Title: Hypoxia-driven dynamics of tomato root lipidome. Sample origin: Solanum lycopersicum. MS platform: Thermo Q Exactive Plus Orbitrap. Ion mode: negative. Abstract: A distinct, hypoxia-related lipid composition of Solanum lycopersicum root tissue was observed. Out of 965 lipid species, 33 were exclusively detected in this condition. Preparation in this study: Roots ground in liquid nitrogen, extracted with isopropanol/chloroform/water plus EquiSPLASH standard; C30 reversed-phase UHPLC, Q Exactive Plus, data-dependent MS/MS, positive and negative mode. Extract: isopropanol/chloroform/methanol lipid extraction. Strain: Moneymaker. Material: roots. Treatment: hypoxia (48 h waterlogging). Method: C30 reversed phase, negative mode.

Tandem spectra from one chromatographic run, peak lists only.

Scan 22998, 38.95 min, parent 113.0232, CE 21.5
68.994 | 100

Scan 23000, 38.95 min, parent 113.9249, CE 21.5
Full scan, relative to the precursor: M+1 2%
68.994 | 9 / 69.069 | 1 / 69.998 | 10 / 97.930 | 13 / 113.925 | 100

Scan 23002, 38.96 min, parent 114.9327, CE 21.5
68.994 | 3 / 97.930 | 9 / 99.924 | 69 / 114.933 | 100

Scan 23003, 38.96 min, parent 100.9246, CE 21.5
71.061 | 5 / 100.925 | 100

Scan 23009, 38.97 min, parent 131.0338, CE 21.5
59.012 | 4 / 66.092 | 3 / 67.053 | 4 / 85.064 | 9 / 87.044 | 20 / 98.938 | 6 / 99.924 | 31 / 113.925 | 100 / 131.034 | 12

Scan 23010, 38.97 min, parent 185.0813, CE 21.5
67.041 | 4 / 99.924 | 7 / 123.080 | 6 / 125.096 | 13 / 140.899 | 73 / 141.091 | 39 / 156.894 | 100 / 185.081 | 29

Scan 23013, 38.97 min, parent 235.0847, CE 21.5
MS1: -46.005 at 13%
63.931 | 23 / 90.932 | 61 / 102.932 | 30 / 106.926 | 43 / 134.894 | 35 / 145.016 | 100 / 145.929 | 26 / 146.959 | 42 / 173.011 | 45 / 178.041 | 31 / 202.939 | 56 / 227.749 | 28

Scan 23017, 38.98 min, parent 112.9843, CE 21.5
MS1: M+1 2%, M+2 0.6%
68.994 | 100 / 112.984 | 9

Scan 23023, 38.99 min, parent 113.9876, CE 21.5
68.994 | 80 / 69.998 | 64 / 97.930 | 100 / 113.987 | 9

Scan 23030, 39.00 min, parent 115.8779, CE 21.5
99.924 | 100

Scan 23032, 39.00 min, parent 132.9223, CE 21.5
100.932 | 9 / 115.919 | 100 / 116.920 | 5 / 132.922 | 20

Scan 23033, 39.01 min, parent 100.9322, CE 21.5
99.924 | 28 / 100.925 | 28 / 100.932 | 100 / 100.966 | 1

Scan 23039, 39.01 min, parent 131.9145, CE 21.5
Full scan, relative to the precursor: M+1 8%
99.924 | 8 / 100.932 | 6 / 115.919 | 100

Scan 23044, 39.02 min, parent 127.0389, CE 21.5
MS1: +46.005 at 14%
83.049 | 100 / 84.059 | 56 / 120.051 | 50 / 127.039 | 100

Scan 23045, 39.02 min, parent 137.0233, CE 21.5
93.033 | 100 / 137.023 | 99

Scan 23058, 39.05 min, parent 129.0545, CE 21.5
55.947 | 18 / 66.893 | 19 / 84.984 | 35 / 85.028 | 45 / 97.892 | 19 / 99.924 | 100 / 129.055 | 30

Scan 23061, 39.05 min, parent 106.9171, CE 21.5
58.455 | 14 / 64.346 | 14 / 66.633 | 15 / 71.165 | 11 / 71.171 | 56 / 71.175 | 33 / 71.178 | 19 / 89.924 | 27 / 90.922 | 15 / 106.917 | 100

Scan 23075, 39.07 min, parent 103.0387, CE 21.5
57.033 | 71 / 83.981 | 12 / 99.924 | 19 / 100.925 | 100 / 103.039 | 44

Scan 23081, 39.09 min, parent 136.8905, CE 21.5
93.033 | 9 / 97.922 | 2 / 136.891 | 100

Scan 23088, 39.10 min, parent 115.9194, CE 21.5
70.410 | 2 / 99.924 | 11 / 115.919 | 100

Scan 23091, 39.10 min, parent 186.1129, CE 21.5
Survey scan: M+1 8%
99.924 | 6 / 116.107 | 3 / 125.096 | 59 / 142.897 | 21 / 158.892 | 28 / 169.085 | 3 / 186.113 | 100

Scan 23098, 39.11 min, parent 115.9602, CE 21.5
99.924 | 100

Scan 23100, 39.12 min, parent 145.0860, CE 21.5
83.049 | 2 / 99.924 | 7 / 100.932 | 77 / 101.933 | 8 / 115.919 | 100 / 116.919 | 8 / 116.927 | 4

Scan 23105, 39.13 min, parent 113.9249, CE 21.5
68.994 | 10 / 69.998 | 11 / 97.930 | 12 / 113.925 | 100

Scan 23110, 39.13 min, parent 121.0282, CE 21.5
52.637 | 3 / 58.220 | 3 / 66.347 | 4 / 71.142 | 13 / 79.372 | 3 / 84.557 | 3 / 91.455 | 3 / 110.711 | 3 / 121.028 | 100

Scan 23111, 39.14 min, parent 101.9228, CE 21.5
99.924 | 100 / 101.923 | 46

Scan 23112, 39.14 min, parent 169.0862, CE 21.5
71.049 | 10 / 91.090 | 5 / 97.064 | 5 / 111.864 | 5 / 123.080 | 8 / 125.096 | 100 / 164.176 | 5 / 169.086 | 34

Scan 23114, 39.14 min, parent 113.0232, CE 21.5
68.994 | 100

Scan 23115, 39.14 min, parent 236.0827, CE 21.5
89.033 | 13 / 91.930 | 19 / 103.919 | 45 / 107.925 | 14 / 137.013 | 12 / 145.929 | 18 / 174.009 | 15 / 176.025 | 95 / 178.040 | 100 / 203.941 | 24 / 213.830 | 12 / 222.959 | 14 / 236.083 | 19

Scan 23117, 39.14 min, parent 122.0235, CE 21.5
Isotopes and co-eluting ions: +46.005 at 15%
57.296 | 6 / 70.494 | 18 / 70.498 | 43 / 84.474 | 7 / 94.028 | 21 / 108.344 | 8 / 122.024 | 100

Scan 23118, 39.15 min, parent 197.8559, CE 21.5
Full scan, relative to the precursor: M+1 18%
67.918 | 4 / 97.930 | 6 / 99.924 | 4 / 197.856 | 100

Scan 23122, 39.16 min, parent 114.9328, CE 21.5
68.994 | 5 / 97.930 | 11 / 99.924 | 73 / 114.933 | 100

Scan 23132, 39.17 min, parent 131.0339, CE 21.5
85.064 | 4 / 87.044 | 19 / 98.938 | 4 / 99.924 | 36 / 113.023 | 5 / 113.925 | 100 / 131.034 | 14

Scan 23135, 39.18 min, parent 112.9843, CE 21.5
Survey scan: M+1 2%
68.994 | 100 / 112.984 | 9

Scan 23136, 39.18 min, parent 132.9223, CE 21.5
100.932 | 9 / 115.919 | 100 / 116.920 | 5 / 132.922 | 20

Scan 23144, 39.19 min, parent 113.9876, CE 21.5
68.994 | 70 / 69.998 | 64 / 97.930 | 100 / 113.988 | 13

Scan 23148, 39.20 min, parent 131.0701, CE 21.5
85.064 | 8 / 87.044 | 23 / 98.938 | 7 / 99.924 | 36 / 110.862 | 4 / 113.925 | 100 / 131.070 | 17

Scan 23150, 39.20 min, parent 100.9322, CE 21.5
99.924 | 29 / 100.925 | 29 / 100.932 | 100 / 100.966 | 1

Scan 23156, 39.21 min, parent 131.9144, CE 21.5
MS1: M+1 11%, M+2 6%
99.924 | 8 / 100.932 | 7 / 115.919 | 100

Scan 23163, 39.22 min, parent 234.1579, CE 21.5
71.095 | 9 / 71.099 | 21 / 104.931 | 5 / 124.145 | 6 / 189.941 | 6 / 201.939 | 7 / 206.933 | 5 / 234.158 | 100

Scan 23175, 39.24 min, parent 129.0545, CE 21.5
70.975 | 35 / 70.979 | 100 / 84.937 | 26 / 84.984 | 57 / 85.028 | 67 / 97.968 | 21 / 99.924 | 77 / 101.023 | 29 / 125.908 | 23 / 129.054 | 31

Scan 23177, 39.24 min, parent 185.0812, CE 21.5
99.924 | 5 / 125.096 | 9 / 140.899 | 60 / 141.091 | 45 / 156.894 | 100 / 167.071 | 6 / 185.081 | 31

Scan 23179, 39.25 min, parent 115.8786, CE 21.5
69.562 | 22 / 99.924 | 100 / 115.878 | 6

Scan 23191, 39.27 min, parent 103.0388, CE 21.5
57.033 | 93 / 59.012 | 25 / 99.924 | 36 / 100.925 | 100 / 103.039 | 75

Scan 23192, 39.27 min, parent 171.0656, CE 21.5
50.963 | 10 / 52.920 | 11 / 52.990 | 11 / 71.028 | 65 / 104.863 | 12 / 127.075 | 100 / 127.111 | 23 / 136.866 | 11 / 162.015 | 12 / 171.066 | 32

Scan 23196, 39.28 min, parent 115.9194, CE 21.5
70.412 | 2 / 99.924 | 10 / 115.919 | 100

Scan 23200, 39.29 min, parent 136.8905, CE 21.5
79.992 | 2 / 93.033 | 12 / 136.891 | 100

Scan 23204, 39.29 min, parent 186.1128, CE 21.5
52.988 | 3 / 70.029 | 2 / 71.008 | 11 / 99.924 | 6 / 125.096 | 62 / 142.897 | 19 / 158.892 | 26 / 186.113 | 100

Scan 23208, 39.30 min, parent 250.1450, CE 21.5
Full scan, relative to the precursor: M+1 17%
51.979 | 4 / 69.982 | 3 / 103.919 | 7 / 204.980 | 5 / 250.145 | 100

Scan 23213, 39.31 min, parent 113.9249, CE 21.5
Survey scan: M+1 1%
63.903 | 1 / 68.994 | 11 / 69.998 | 8 / 97.854 | 1 / 97.930 | 13 / 107.849 | 1 / 113.925 | 100

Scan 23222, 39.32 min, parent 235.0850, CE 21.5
52.981 | 24 / 57.908 | 21 / 71.998 | 21 / 90.932 | 51 / 100.073 | 23 / 106.927 | 29 / 128.984 | 32 / 145.016 | 100 / 146.958 | 54 / 148.137 | 23 / 161.905 | 24 / 163.064 | 27 / 199.850 | 33 / 202.939 | 37

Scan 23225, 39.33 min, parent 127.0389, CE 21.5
52.565 | 11 / 55.209 | 12 / 55.998 | 10 / 69.477 | 70 / 69.481 | 100 / 83.049 | 23 / 92.294 | 12 / 97.266 | 12

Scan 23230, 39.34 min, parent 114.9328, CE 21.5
68.994 | 5 / 97.930 | 9 / 99.924 | 78 / 114.933 | 100

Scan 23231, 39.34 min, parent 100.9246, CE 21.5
71.060 | 4 / 83.929 | 2 / 100.925 | 100

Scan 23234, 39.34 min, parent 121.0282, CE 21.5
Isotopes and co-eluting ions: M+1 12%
94.028 | 7 / 117.007 | 3 / 117.017 | 4 / 121.028 | 100

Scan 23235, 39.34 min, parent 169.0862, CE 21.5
54.898 | 6 / 71.049 | 11 / 108.051 | 5 / 125.060 | 10 / 125.096 | 100 / 129.963 | 5 / 150.920 | 5 / 169.086 | 39

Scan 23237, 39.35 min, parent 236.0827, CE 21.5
52.975 | 12 / 84.081 | 11 / 87.924 | 24 / 91.930 | 19 / 103.919 | 35 / 162.079 | 13 / 174.009 | 20 / 176.025 | 100 / 178.040 | 100 / 190.928 | 26 / 199.850 | 13 / 236.083 | 30

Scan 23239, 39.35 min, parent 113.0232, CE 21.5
68.994 | 100

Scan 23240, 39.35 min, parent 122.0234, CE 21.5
56.647 | 8 / 60.742 | 8 / 71.139 | 20 / 71.143 | 22 / 85.301 | 9 / 87.681 | 8 / 94.028 | 37 / 122.023 | 100

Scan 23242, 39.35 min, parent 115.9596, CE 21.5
99.924 | 100

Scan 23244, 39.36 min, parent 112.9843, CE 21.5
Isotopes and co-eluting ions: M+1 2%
68.994 | 100 / 112.984 | 9

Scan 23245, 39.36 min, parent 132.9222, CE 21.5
100.932 | 10 / 115.919 | 100 / 116.919 | 5 / 132.922 | 20

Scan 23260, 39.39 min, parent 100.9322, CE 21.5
83.929 | 1 / 100.932 | 100

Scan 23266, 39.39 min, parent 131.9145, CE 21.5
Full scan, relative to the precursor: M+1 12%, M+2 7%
70.884 | 3 / 99.924 | 8 / 100.932 | 6 / 115.919 | 100

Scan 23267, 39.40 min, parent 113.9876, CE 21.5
68.994 | 100 / 69.998 | 81 / 70.029 | 7 / 97.930 | 97 / 113.987 | 12

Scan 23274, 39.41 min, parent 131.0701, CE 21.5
64.912 | 4 / 85.064 | 11 / 87.043 | 24 / 98.937 | 6 / 99.924 | 45 / 105.011 | 4 / 113.925 | 100 / 131.070 | 21

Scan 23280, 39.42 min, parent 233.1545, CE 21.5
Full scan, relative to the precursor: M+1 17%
83.049 | 1 / 149.110 | 1 / 180.819 | 1 / 188.942 | 3 / 233.154 | 100

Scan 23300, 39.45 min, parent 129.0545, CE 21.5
78.902 | 15 / 84.938 | 15 / 84.984 | 36 / 85.028 | 36 / 99.924 | 100 / 99.979 | 15 / 101.023 | 19 / 122.918 | 16 / 129.055 | 23

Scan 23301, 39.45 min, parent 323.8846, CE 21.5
70.504 | 7 / 71.169 | 23 / 71.173 | 25 / 71.177 | 18 / 141.726 | 10 / 174.955 | 100 / 211.594 | 9 / 279.895 | 15 / 296.066 | 9

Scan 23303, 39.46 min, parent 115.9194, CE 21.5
70.409 | 1 / 70.413 | 1 / 99.924 | 11 / 115.919 | 100

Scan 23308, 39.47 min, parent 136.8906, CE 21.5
76.875 | 2 / 81.022 | 2 / 93.033 | 16 / 93.045 | 2 / 132.850 | 2 / 132.860 | 2 / 136.891 | 100

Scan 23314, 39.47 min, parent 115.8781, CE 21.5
99.924 | 100 / 115.878 | 5

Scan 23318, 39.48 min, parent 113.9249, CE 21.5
68.994 | 9 / 69.998 | 8 / 70.029 | 1 / 97.930 | 11 / 113.925 | 100

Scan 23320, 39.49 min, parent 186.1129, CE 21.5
71.011 | 12 / 99.924 | 6 / 125.096 | 67 / 127.888 | 3 / 139.889 | 3 / 142.897 | 14 / 158.892 | 25 / 186.113 | 100

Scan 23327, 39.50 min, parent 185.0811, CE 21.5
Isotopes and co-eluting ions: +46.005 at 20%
53.936 | 6 / 97.064 | 12 / 99.924 | 14 / 123.080 | 8 / 125.096 | 21 / 140.899 | 66 / 140.959 | 7 / 141.091 | 64 / 156.894 | 100 / 185.081 | 49

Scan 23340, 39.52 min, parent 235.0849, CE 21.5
90.932 | 61 / 102.932 | 56 / 126.169 | 33 / 134.935 | 25 / 145.016 | 100 / 146.959 | 93 / 173.012 | 32 / 184.077 | 31 / 199.851 | 55 / 202.938 | 34 / 204.117 | 29

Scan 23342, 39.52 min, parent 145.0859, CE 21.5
83.049 | 3 / 99.925 | 7 / 100.932 | 70 / 101.059 | 2 / 101.932 | 9 / 115.919 | 100 / 116.920 | 12 / 116.927 | 5

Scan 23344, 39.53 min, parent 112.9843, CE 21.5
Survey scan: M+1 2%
68.994 | 100 / 112.984 | 9

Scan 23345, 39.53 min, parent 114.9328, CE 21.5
68.994 | 5 / 97.930 | 9 / 99.924 | 78 / 114.933 | 100

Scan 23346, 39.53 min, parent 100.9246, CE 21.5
71.061 | 5 / 83.929 | 2 / 100.925 | 100

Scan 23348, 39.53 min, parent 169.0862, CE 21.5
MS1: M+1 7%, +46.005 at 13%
71.049 | 8 / 97.065 | 7 / 125.059 | 11 / 125.096 | 100 / 169.086 | 49

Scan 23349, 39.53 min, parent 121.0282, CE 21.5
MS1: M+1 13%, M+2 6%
90.932 | 3 / 94.028 | 7 / 121.028 | 100

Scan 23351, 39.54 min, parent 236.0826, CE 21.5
91.930 | 21 / 103.919 | 31 / 174.009 | 26 / 176.024 | 69 / 178.040 | 100 / 190.928 | 16 / 224.079 | 12 / 236.083 | 26

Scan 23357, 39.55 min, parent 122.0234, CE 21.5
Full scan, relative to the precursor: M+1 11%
52.994 | 13 / 70.902 | 48 / 70.907 | 22 / 94.028 | 42 / 122.023 | 100

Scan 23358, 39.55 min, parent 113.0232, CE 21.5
68.994 | 100

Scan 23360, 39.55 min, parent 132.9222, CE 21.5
100.932 | 8 / 115.919 | 100 / 116.919 | 4 / 132.922 | 21

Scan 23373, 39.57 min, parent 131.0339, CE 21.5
55.978 | 3 / 58.910 | 4 / 59.012 | 5 / 63.061 | 4 / 85.064 | 7 / 87.044 | 25 / 87.048 | 5 / 98.938 | 5 / 99.924 | 34 / 113.925 | 100 / 131.034 | 10

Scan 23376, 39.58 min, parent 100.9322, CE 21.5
99.924 | 31 / 100.925 | 30 / 100.932 | 100 / 100.964 | 1

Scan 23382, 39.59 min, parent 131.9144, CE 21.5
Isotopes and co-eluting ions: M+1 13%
99.924 | 7 / 100.932 | 7 / 115.919 | 100

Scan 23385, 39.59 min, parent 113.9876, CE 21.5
68.994 | 74 / 69.998 | 77 / 70.001 | 10 / 93.027 | 6 / 97.930 | 100 / 113.988 | 9

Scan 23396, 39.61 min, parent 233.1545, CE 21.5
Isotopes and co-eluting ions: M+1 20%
53.909 | 1 / 70.959 | 5 / 81.972 | 1 / 83.049 | 1 / 94.916 | 1 / 95.979 | 1 / 116.920 | 1 / 136.858 | 1 / 175.000 | 1 / 188.942 | 2 / 233.154 | 100
